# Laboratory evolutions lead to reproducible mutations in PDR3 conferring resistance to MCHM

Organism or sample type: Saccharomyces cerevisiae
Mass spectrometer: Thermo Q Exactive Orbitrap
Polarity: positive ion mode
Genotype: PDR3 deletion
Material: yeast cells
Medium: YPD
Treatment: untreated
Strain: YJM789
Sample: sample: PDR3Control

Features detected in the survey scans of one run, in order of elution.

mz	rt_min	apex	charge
198.186	0.91	8.3e4	-
145.076	0.91	7.8e4	-
131.163	0.91	7.7e4	-
191.049	0.92	7.0e5	-
177.051	0.92	6.2e5	-
174.124	0.92	5.7e5	-
100.088	0.92	5.0e5	-
80.949	0.92	4.3e5	-
221.015	0.92	2.5e5	-
346.223	0.92	2.3e5	-
137.071	0.92	2.1e5	-
231.113	0.92	1.7e5	-
284.124	0.92	1.7e5	-
228.098	0.92	1.5e5	-
352.233	0.92	1.4e5	-
246.207	0.92	1.4e5	-
374.254	0.92	9.8e4	-
378.249	0.92	9.7e4	-
141.091	0.92	9.6e4	-
466.301	0.92	9.3e4	-
432.296	0.92	8.8e4	-
126.103	0.92	8.4e4	-
464.285	0.92	8.1e4	-
706.436	0.92	7.3e4	-
244.191	0.92	7.2e4	-
240.144	0.92	6.7e4	-
172.072	0.93	1.3e6	-
194.068	0.93	5.9e5	-
158.154	0.93	4.9e5	-
252.012	0.93	3.7e5	-
258.109	0.93	1.9e5	-
154.038	0.93	1.6e5	-
194.054	0.93	1.5e5	-
358.161	0.93	1.1e5	-
231.084	0.93	1.1e5	-
340.223	0.93	8.6e4	-
185.129	0.93	7.7e4	-
184.097	0.95	1.1e6	-
155.045	0.95	7.7e5	-
141.999	0.95	3.6e5	-
152.071	0.95	2.4e5	-
186.039	0.95	2.3e5	-
201.233	0.95	1.9e5	-
127.087	0.95	1.3e5	-
158.118	0.95	1.3e5	-
171.113	0.95	1.2e5	-
418.146	0.95	8.8e4	-
164.057	0.96	1.1e6	-
81.034	0.96	9.2e5	-
90.092	0.96	3.9e5	-
205.097	0.96	3.2e5	-
98.061	0.96	2.4e5	-
303.057	0.96	2.0e5	-
227.176	0.96	1.9e5	-
247.093	0.96	1.8e5	-
146.093	0.96	1.6e5	-
602.463	0.96	1.4e5	-
448.291	0.96	1.4e5	-
239.225	0.96	1.3e5	-
711.393	0.96	1.2e5	-
318.191	0.96	1.2e5	-
388.269	0.96	1.0e5	-
380.228	0.96	8.7e4	-
392.228	0.96	8.7e4	-
259.093	0.97	1.2e6	1
460.270	0.97	6.7e5	1
282.120	0.97	5.4e5	-
210.113	0.97	4.6e5	-
205.064	0.97	3.4e5	-
145.108	0.97	1.1e5	-
161.071	0.97	1.1e5	-
141.066	0.97	1.1e5	-
211.194	0.97	9.6e4	-
397.220	0.97	9.1e4	-
434.275	0.97	9.0e4	-
487.360	0.97	7.2e4	-
96.045	0.99	6.5e5	-
217.082	0.99	5.7e5	-
169.097	0.99	4.9e5	-
71.061	0.99	4.2e5	-
169.061	0.99	2.1e5	-
493.229	0.99	1.8e5	-
261.046	0.99	1.6e5	-
272.161	0.99	1.3e5	-
167.082	0.99	1.3e5	-
235.093	0.99	1.0e5	-
140.068	1.00	2.2e6	-
188.128	1.00	5.0e5	-
216.098	1.00	4.2e5	-
186.088	1.00	3.5e5	-
277.103	1.00	3.5e5	-
462.196	1.00	2.0e5	-
299.085	1.00	1.7e5	-
82.946	1.00	1.4e5	-
175.072	1.00	1.2e5	-
97.065	1.00	9.4e4	-
175.087	1.01	9.0e5	-
154.086	1.01	5.0e5	-
440.214	1.01	4.8e5	-
121.975	1.01	1.8e5	-
